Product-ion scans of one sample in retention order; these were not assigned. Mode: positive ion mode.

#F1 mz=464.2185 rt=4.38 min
407.677 = 100
408.176 = 71
464.212 = 36
116.071 = 26
197.129 = 20
259.147 = 18
335.160 = 16
408.721 = 16
229.159 = 15
399.663 = 14

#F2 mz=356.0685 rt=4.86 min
207.054 = 100
253.046 = 44
225.066 = 40
237.032 = 39
255.042 = 36
273.055 = 30
256.048 = 29
180.063 = 24
282.030 = 16
241.202 = 16

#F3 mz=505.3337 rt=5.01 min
505.335 = 100
250.116 = 16
463.697 = 16
205.068 = 15
226.113 = 14
338.146 = 14
326.112 = 14
293.133 = 14
248.151 = 13
256.052 = 13

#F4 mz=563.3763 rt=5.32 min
563.376 = 100
229.158 = 12
194.978 = 11
401.314 = 11
424.986 = 11
376.840 = 10
460.279 = 10
359.019 = 9
382.982 = 9
403.751 = 9

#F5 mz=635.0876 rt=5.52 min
383.066 = 100
518.026 = 38
472.134 = 31
384.071 = 27
355.069 = 14
370.006 = 11
383.001 = 11
519.037 = 10
376.929 = 10
386.159 = 10

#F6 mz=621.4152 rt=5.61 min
621.416 = 100
480.981 = 15
117.092 = 15
229.148 = 14
439.708 = 14
488.997 = 13
413.971 = 13
437.880 = 12
480.171 = 12
117.027 = 12

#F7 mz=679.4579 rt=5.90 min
679.458 = 100
453.196 = 14
488.290 = 12
539.242 = 11
225.964 = 10
86.098 = 10
670.067 = 10
169.023 = 9
265.088 = 9
523.461 = 9

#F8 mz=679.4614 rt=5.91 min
679.459 = 100
130.948 = 13
574.859 = 12
124.079 = 12
384.064 = 11
131.002 = 11
140.971 = 10
585.306 = 10
467.115 = 10
123.062 = 10

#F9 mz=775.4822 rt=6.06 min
399.234 = 100
400.238 = 38
263.156 = 16
401.249 = 16
151.005 = 15
239.135 = 15
580.703 = 15
175.035 = 15
512.750 = 14
616.166 = 14

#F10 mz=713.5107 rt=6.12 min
299.306 = 100
282.279 = 22
300.309 = 22
283.280 = 5
301.310 = 4

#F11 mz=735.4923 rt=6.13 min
437.195 = 100
438.194 = 35
439.197 = 13
394.233 = 5
566.015 = 5
139.033 = 4
445.209 = 4
382.792 = 4
544.139 = 4
294.156 = 4

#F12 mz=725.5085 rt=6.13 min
311.304 = 100
437.194 = 32
294.276 = 29
438.197 = 24
312.311 = 17
439.202 = 9
313.319 = 8
486.286 = 8
295.286 = 7
363.023 = 7

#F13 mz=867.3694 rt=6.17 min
453.167 = 100
454.169 = 27
455.166 = 13
437.188 = 5
438.192 = 4
456.164 = 3

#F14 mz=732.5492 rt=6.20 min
437.190 = 100
438.194 = 27
117.092 = 23
306.276 = 19
233.174 = 16
175.137 = 14
151.009 = 13
175.094 = 12
321.235 = 12
693.021 = 12

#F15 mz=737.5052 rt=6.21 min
437.195 = 100
323.302 = 65
737.503 = 48
438.195 = 22
306.279 = 12
324.315 = 10
326.169 = 8
494.275 = 7
174.004 = 7
86.096 = 7

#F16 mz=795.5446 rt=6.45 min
795.547 = 100
188.955 = 12
195.006 = 12
519.526 = 12
183.112 = 11
542.859 = 11
752.008 = 11
288.990 = 10
664.476 = 10
556.084 = 10

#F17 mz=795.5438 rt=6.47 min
795.540 = 100
793.520 = 19
263.282 = 18
117.090 = 15
110.068 = 14
127.058 = 13
700.920 = 13
523.084 = 13
579.876 = 13
467.369 = 13

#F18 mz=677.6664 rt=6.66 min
339.338 = 100
322.305 = 36
340.344 = 18
361.316 = 13
337.317 = 13
339.379 = 12
573.406 = 11
244.134 = 11
305.994 = 10
579.764 = 10

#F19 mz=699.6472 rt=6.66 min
361.318 = 100
362.321 = 46
363.325 = 25
508.115 = 13
200.142 = 12
140.912 = 12
320.083 = 12
177.114 = 11
360.304 = 11
280.948 = 11

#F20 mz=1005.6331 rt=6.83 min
601.355 = 100
602.359 = 22
427.268 = 14
603.364 = 8
249.155 = 7
114.096 = 6
227.170 = 6
220.900 = 5
600.433 = 5
367.277 = 5

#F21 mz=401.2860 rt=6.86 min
401.283 = 100
214.057 = 14
320.972 = 12
199.136 = 12
227.100 = 12
102.090 = 12
241.022 = 12
381.305 = 12
167.020 = 11
131.002 = 11

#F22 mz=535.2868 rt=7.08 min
365.155 = 100
366.161 = 38
351.135 = 26
379.165 = 26
149.016 = 19
535.290 = 18
219.099 = 17
215.096 = 15
233.112 = 13
153.089 = 12

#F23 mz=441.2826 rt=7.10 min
441.283 = 100
267.155 = 39
253.142 = 26
268.154 = 13
197.115 = 12
281.170 = 11
204.144 = 11
172.988 = 10
250.078 = 10
207.186 = 9

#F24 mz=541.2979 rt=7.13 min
541.297 = 100
371.170 = 49
353.229 = 44
229.068 = 35
354.235 = 34
151.035 = 27
183.098 = 27
211.056 = 20
372.165 = 13
399.199 = 13

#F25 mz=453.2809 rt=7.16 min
453.281 = 100
293.170 = 16
328.014 = 12
280.312 = 11
140.064 = 11
372.170 = 11
131.978 = 10
161.015 = 9
209.116 = 9
265.144 = 9

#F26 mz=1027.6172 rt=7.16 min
525.304 = 100
526.304 = 47
541.294 = 20
527.308 = 14
453.289 = 13
524.262 = 12
359.286 = 11
526.394 = 11
543.317 = 11
357.269 = 11

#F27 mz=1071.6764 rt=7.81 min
553.335 = 100
541.333 = 91
542.338 = 42
554.339 = 24
555.341 = 10
543.340 = 9
373.294 = 8
197.149 = 8
541.408 = 4
129.048 = 3

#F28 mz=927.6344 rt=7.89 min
469.312 = 100
481.311 = 87
482.316 = 32
470.316 = 29
569.329 = 12
469.392 = 4
480.284 = 4
483.313 = 4
275.104 = 4
479.418 = 4

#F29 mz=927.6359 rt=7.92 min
469.312 = 100
481.314 = 82
482.314 = 32
470.319 = 22
569.324 = 14
471.319 = 10
553.333 = 6
570.330 = 5
437.353 = 5
465.173 = 5

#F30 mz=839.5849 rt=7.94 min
481.314 = 100
482.317 = 49
575.316 = 9
483.323 = 9
293.192 = 8
479.371 = 8
175.873 = 7
267.827 = 7
485.323 = 7
262.080 = 6

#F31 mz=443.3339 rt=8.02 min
443.336 = 100
348.430 = 15
399.235 = 14
288.945 = 13
106.067 = 13
221.980 = 13
301.110 = 13
405.822 = 12
253.175 = 12
137.069 = 11

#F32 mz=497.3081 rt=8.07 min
497.307 = 100
309.165 = 27
381.260 = 15
310.171 = 15
382.268 = 9
211.127 = 7
176.066 = 6
260.164 = 6
184.073 = 4
214.108 = 4

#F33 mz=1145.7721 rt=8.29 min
483.329 = 100
484.330 = 47
485.339 = 11
313.276 = 9
402.106 = 9
227.982 = 9
314.306 = 9
299.254 = 8
379.306 = 8
384.726 = 8

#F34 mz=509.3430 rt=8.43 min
509.345 = 100
395.275 = 28
321.197 = 26
309.160 = 25
371.168 = 21
211.127 = 20
176.105 = 19
228.133 = 19
113.881 = 18
219.129 = 17

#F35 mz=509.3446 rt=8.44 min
509.344 = 100
321.200 = 29
303.083 = 13
267.153 = 13
211.133 = 11
184.973 = 11
395.270 = 10
301.908 = 10
467.420 = 9
147.117 = 9

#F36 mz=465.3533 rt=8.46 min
465.354 = 100
368.352 = 28
102.091 = 16
311.298 = 16
311.341 = 12
95.051 = 11
185.955 = 10
184.951 = 9
325.247 = 9
335.188 = 9

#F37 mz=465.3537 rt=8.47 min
465.355 = 100
368.348 = 16
311.293 = 12
102.092 = 8
353.232 = 7
109.110 = 6
199.133 = 5
394.943 = 5
135.116 = 5
310.318 = 5

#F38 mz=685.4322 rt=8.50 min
685.434 = 100
353.270 = 35
242.283 = 27
354.263 = 27
83.084 = 18
167.003 = 15
135.005 = 15
120.081 = 14
280.262 = 14
229.160 = 14

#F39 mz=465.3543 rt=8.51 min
465.355 = 100
311.294 = 7
353.228 = 7
368.351 = 5
354.229 = 5
167.093 = 4
200.088 = 4
210.049 = 4
459.814 = 4
242.147 = 4

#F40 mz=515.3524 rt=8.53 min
515.357 = 100
363.167 = 18
200.127 = 17
188.946 = 16
295.187 = 16
184.065 = 14
148.827 = 14
193.120 = 14
177.089 = 13
150.059 = 12

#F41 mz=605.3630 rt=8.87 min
407.201 = 100
379.170 = 23
603.401 = 18
104.990 = 15
408.199 = 13
435.234 = 13
289.186 = 13
603.453 = 12
303.149 = 10
543.168 = 10

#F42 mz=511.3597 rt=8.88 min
511.359 = 100
295.187 = 36
239.159 = 19
281.688 = 15
338.099 = 15
283.269 = 15
479.348 = 12
175.030 = 12
323.242 = 12
193.045 = 11

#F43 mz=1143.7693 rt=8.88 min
583.378 = 100
584.385 = 39
583.460 = 12
415.344 = 11
605.364 = 11
185.056 = 9
481.283 = 9
323.142 = 8
512.377 = 8
754.259 = 8

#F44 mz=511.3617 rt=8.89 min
511.362 = 100
295.185 = 21
323.230 = 17
312.335 = 8
221.113 = 8
161.126 = 7
256.252 = 7
432.081 = 7
80.894 = 7
356.210 = 7

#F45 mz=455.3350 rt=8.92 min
455.335 = 100
421.314 = 11
165.013 = 9
150.825 = 9
285.902 = 9
258.875 = 8
315.075 = 8
416.988 = 7
371.193 = 7
187.115 = 7

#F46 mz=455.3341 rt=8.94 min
455.335 = 100
301.211 = 6
86.098 = 6
284.264 = 6
305.136 = 6
358.684 = 5
413.265 = 5
199.013 = 5
305.185 = 5
293.209 = 4

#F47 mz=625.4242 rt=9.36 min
625.424 = 100
437.289 = 29
197.127 = 18
182.888 = 17
494.826 = 17
622.018 = 15
226.122 = 14
322.156 = 14
569.428 = 14
260.104 = 13

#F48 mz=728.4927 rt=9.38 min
685.432 = 100
686.435 = 57
687.436 = 31
186.120 = 20
591.524 = 18
273.187 = 17
184.075 = 14
296.268 = 11
589.524 = 11
215.153 = 11

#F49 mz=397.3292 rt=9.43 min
397.330 = 100
95.082 = 17
149.072 = 13
296.305 = 13
341.145 = 13
153.109 = 12
117.064 = 10
355.214 = 10
379.323 = 10
269.180 = 9

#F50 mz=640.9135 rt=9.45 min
640.909 = 100
229.146 = 53
203.128 = 48
233.178 = 40
87.045 = 38
590.341 = 36
161.013 = 34
637.392 = 32
48.015 = 30
475.307 = 30

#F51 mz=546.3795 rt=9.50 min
546.378 = 100
434.254 = 30
183.063 = 19
341.240 = 18
489.325 = 17
165.051 = 16
189.021 = 13
288.206 = 13
241.199 = 13
185.082 = 12

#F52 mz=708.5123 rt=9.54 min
607.395 = 100
663.449 = 86
551.330 = 60
495.266 = 50
664.460 = 38
608.397 = 29
552.334 = 28
230.016 = 17
605.001 = 17
687.600 = 16

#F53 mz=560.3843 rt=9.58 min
403.201 = 100
459.259 = 56
177.087 = 52
515.320 = 33
404.203 = 31
347.143 = 30
461.277 = 18
291.076 = 16
460.270 = 14
560.381 = 14

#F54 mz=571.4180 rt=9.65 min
571.415 = 100
569.375 = 19
237.103 = 13
240.079 = 13
266.137 = 13
330.152 = 12
519.316 = 12
531.312 = 12
260.162 = 12
315.180 = 12

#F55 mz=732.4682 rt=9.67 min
732.469 = 100
687.444 = 35
306.173 = 31
688.443 = 30
288.161 = 24
184.072 = 21
671.469 = 17
729.455 = 17
672.446 = 17
177.054 = 15

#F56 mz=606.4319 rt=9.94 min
276.156 = 100
336.176 = 42
258.145 = 40
277.165 = 25
322.166 = 23
234.144 = 20
398.336 = 19
434.294 = 18
435.288 = 17
191.001 = 17

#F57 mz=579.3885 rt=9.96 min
579.383 = 100
577.369 = 32
184.883 = 21
388.278 = 16
521.323 = 16
577.431 = 15
576.914 = 14
323.117 = 14
125.128 = 14
523.310 = 14

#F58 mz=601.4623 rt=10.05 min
601.463 = 100
184.892 = 20
599.480 = 15
599.925 = 15
163.052 = 14
599.434 = 13
390.224 = 12
284.818 = 12
535.394 = 11
90.082 = 11

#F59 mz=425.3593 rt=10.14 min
425.358 = 100
185.882 = 7
132.003 = 6
249.123 = 6
178.995 = 5
219.034 = 5
346.151 = 5
159.064 = 4
151.152 = 4
340.175 = 4

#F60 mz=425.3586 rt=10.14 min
425.358 = 100
109.104 = 4
90.061 = 4
371.158 = 4
161.131 = 4
357.181 = 3
151.073 = 3
131.050 = 3
345.190 = 3
405.349 = 3

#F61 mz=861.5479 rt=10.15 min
415.175 = 100
527.297 = 77
471.235 = 51
472.236 = 40
582.236 = 38
732.416 = 34
619.295 = 33
563.229 = 33
528.299 = 31
675.346 = 29

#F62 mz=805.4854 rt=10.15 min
415.173 = 100
416.176 = 42
527.308 = 37
472.242 = 32
471.236 = 24
473.273 = 21
381.698 = 19
284.813 = 19
528.300 = 18
194.110 = 17

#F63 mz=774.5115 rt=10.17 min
774.510 = 100
771.529 = 18
295.119 = 14
281.078 = 12
158.966 = 10
772.497 = 10
679.501 = 9
211.136 = 9
714.498 = 9
186.120 = 9

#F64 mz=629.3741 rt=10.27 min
629.375 = 100
500.367 = 14
144.085 = 13
553.378 = 12
433.235 = 11
219.211 = 11
463.304 = 11
153.124 = 10
173.072 = 10
329.233 = 10

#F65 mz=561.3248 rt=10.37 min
559.380 = 100
561.323 = 81
559.517 = 44
515.313 = 28
419.226 = 27
137.136 = 23
559.429 = 22
375.243 = 20
366.983 = 19
97.966 = 19

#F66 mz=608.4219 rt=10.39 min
608.425 = 100
606.398 = 73
495.291 = 69
605.395 = 69
310.309 = 61
222.107 = 46
299.314 = 40
363.167 = 37
497.273 = 35
179.067 = 34

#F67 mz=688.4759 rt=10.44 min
688.482 = 100
551.504 = 38
686.463 = 31
127.145 = 20
685.437 = 20
549.488 = 18
645.362 = 18
105.068 = 15
617.522 = 15
628.452 = 15

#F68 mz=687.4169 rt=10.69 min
687.416 = 100
685.437 = 17
617.512 = 14
549.482 = 12
618.519 = 12
685.483 = 9
453.790 = 9
520.363 = 9
645.353 = 8
88.097 = 8

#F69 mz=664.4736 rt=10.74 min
664.474 = 100
510.554 = 27
661.462 = 26
537.536 = 22
226.953 = 21
662.477 = 21
172.136 = 18
284.887 = 16
524.474 = 16
206.099 = 15

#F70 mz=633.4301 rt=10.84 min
633.434 = 100
521.306 = 43
631.403 = 30
523.322 = 22
587.538 = 15
199.133 = 15
522.295 = 14
529.348 = 13
329.061 = 12
247.206 = 12

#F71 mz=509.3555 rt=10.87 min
509.357 = 100
397.228 = 30
507.324 = 29
176.059 = 18
467.339 = 17
284.121 = 16
507.371 = 14
286.286 = 13
190.073 = 13
372.163 = 13

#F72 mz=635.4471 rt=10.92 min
635.446 = 100
633.426 = 56
523.320 = 40
521.315 = 28
591.347 = 16
410.194 = 14
124.012 = 14
521.266 = 14
118.083 = 13
409.181 = 13

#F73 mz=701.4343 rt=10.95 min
701.433 = 100
698.423 = 4
116.082 = 3
273.197 = 3
398.124 = 3
352.798 = 3
215.157 = 3
399.247 = 3
119.082 = 3
311.171 = 3

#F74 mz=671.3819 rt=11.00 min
671.379 = 100
176.057 = 21
669.329 = 19
585.055 = 16
106.887 = 13
288.208 = 12
250.197 = 12
282.285 = 12
315.183 = 12
155.203 = 12

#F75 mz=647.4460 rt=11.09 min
647.448 = 100
587.424 = 42
211.056 = 26
229.070 = 24
193.045 = 18
417.278 = 14
304.149 = 13
475.299 = 13
518.346 = 13
462.288 = 12

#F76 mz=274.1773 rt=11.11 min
175.062 = 100
274.179 = 76
147.065 = 74
202.082 = 39
161.045 = 26
134.103 = 25
189.079 = 25
188.071 = 24
176.062 = 22
186.051 = 21

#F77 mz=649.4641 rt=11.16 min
649.464 = 100
647.444 = 47
213.072 = 28
537.341 = 21
535.323 = 9
176.063 = 7
538.341 = 6
590.471 = 6
175.036 = 5
344.124 = 5

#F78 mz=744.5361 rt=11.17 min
744.541 = 100
742.520 = 33
312.201 = 15
200.119 = 15
439.805 = 14
338.970 = 14
741.473 = 14
255.152 = 14
316.993 = 14
363.177 = 13

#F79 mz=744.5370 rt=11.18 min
744.533 = 100
742.526 = 31
452.303 = 14
285.142 = 14
269.098 = 13
213.068 = 12
164.015 = 12
617.521 = 12
635.370 = 12
132.989 = 11

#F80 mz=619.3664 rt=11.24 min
619.369 = 100
184.883 = 28
616.581 = 18
167.121 = 18
283.102 = 18
204.917 = 17
337.255 = 17
171.100 = 16
165.010 = 15
252.871 = 15

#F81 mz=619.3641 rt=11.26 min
619.365 = 100
226.947 = 36
90.979 = 23
95.084 = 17
175.027 = 16
298.140 = 15
616.580 = 15
107.969 = 15
615.432 = 15
132.989 = 14

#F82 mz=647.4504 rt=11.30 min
647.451 = 100
474.292 = 31
211.059 = 26
213.073 = 24
535.327 = 21
475.299 = 20
212.074 = 19
589.447 = 18
587.427 = 18
311.069 = 16

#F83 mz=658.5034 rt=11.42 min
658.503 = 100
656.489 = 73
546.380 = 27
434.251 = 14
225.075 = 13
544.363 = 13
547.380 = 9
320.106 = 9
90.981 = 6
545.372 = 6

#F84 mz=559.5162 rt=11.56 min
559.514 = 100
226.948 = 38
557.424 = 32
337.163 = 24
226.987 = 21
449.293 = 17
493.392 = 17
127.028 = 16
288.091 = 16
557.491 = 16

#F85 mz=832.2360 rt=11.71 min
355.070 = 100
239.097 = 39
299.067 = 34
295.097 = 31
359.026 = 23
222.080 = 23
240.097 = 21
301.062 = 21
285.008 = 21
300.060 = 21

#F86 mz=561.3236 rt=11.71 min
561.323 = 100
559.380 = 59
559.513 = 38
559.327 = 17
142.023 = 13
537.548 = 12
516.324 = 12
308.129 = 11
310.310 = 11
462.134 = 11

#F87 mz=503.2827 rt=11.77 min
503.284 = 100
457.285 = 22
354.254 = 18
499.908 = 16
296.684 = 15
387.253 = 15
413.253 = 14
456.303 = 14
501.380 = 14
197.116 = 14

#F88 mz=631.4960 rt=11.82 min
586.438 = 100
474.315 = 78
530.372 = 72
531.384 = 64
587.439 = 46
475.317 = 32
629.102 = 27
226.949 = 20
158.962 = 18
628.754 = 13

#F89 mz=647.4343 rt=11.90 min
608.417 = 100
609.419 = 50
647.428 = 27
176.062 = 21
405.802 = 18
158.961 = 18
564.501 = 16
645.501 = 15
577.502 = 14
242.919 = 14

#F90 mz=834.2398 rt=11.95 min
355.067 = 100
239.092 = 46
356.072 = 44
226.949 = 27
415.033 = 26
357.067 = 25
299.060 = 20
281.044 = 18
300.061 = 17
417.033 = 16

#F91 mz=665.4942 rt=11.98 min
665.494 = 100
510.561 = 40
226.950 = 37
647.456 = 19
342.782 = 19
186.120 = 18
511.561 = 16
200.952 = 16
421.334 = 16
230.142 = 16

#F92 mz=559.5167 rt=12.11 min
559.517 = 100
178.044 = 16
183.071 = 16
238.962 = 14
542.232 = 14
216.924 = 14
252.871 = 14
515.165 = 14
226.951 = 14
158.961 = 14

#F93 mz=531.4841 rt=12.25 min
531.482 = 100
176.065 = 32
158.960 = 30
226.946 = 19
132.989 = 17
167.062 = 17
236.250 = 17
329.238 = 15
213.029 = 14
401.026 = 14

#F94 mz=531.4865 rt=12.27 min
531.483 = 100
226.949 = 30
90.977 = 21
158.961 = 17
529.357 = 15
142.054 = 13
158.023 = 13
135.001 = 11
188.892 = 11
298.021 = 11

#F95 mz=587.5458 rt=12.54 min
587.545 = 100
216.920 = 23
584.382 = 22
584.897 = 16
80.949 = 15
585.472 = 14
293.790 = 13
217.946 = 13
175.017 = 13
226.949 = 13

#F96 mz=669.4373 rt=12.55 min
669.442 = 100
226.951 = 39
176.067 = 27
158.962 = 25
362.928 = 16
171.100 = 15
329.264 = 13
401.254 = 13
378.918 = 12
151.081 = 12

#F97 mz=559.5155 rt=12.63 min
559.512 = 100
557.422 = 23
355.987 = 21
162.993 = 19
226.250 = 19
283.837 = 19
357.141 = 18
216.918 = 18
260.841 = 18
118.085 = 17

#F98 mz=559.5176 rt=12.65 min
559.515 = 100
158.964 = 19
226.947 = 15
388.997 = 11
183.061 = 11
557.444 = 11
140.957 = 10
185.005 = 9
528.088 = 9
537.375 = 9

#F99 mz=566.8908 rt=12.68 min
226.951 = 100
362.928 = 26
176.067 = 19
211.926 = 17
216.933 = 15
365.018 = 15
486.969 = 15
134.019 = 15
282.277 = 15
301.312 = 15

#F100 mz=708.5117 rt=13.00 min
607.390 = 100
551.330 = 71
663.452 = 55
608.393 = 39
552.334 = 39
495.262 = 38
664.454 = 36
496.271 = 15
665.459 = 14
551.404 = 12

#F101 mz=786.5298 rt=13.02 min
124.087 = 100
537.376 = 19
124.112 = 17
552.335 = 16
80.947 = 15
452.960 = 14
227.953 = 13
243.933 = 12
125.082 = 12
587.536 = 12

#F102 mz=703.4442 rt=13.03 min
607.392 = 100
551.331 = 82
495.270 = 51
663.454 = 30
701.404 = 28
226.951 = 27
439.205 = 27
388.284 = 22
364.066 = 21
186.119 = 20

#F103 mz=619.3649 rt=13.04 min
619.370 = 100
616.578 = 20
617.383 = 14
617.709 = 14
537.390 = 13
313.176 = 12
506.362 = 12
176.069 = 12
347.004 = 12
559.451 = 12

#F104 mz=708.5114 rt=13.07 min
663.452 = 100
607.390 = 91
551.326 = 75
495.265 = 46
664.457 = 42
608.394 = 30
552.331 = 25
496.267 = 23
665.462 = 13
439.200 = 12

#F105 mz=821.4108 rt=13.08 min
685.437 = 100
686.438 = 38
687.434 = 18
215.141 = 6
688.424 = 6
158.095 = 6
685.547 = 6
87.048 = 6
132.108 = 6
616.614 = 6

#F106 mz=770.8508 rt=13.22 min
226.949 = 100
430.917 = 37
362.925 = 34
294.940 = 16
363.925 = 12
767.519 = 12
352.203 = 9
227.954 = 9
158.964 = 8
162.046 = 8

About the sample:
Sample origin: Pseudomonas aeruginosa
Acquired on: maXis
Preparation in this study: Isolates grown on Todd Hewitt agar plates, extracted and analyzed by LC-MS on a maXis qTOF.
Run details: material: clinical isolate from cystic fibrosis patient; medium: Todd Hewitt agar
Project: CF Strains Todd Hewitt Agar
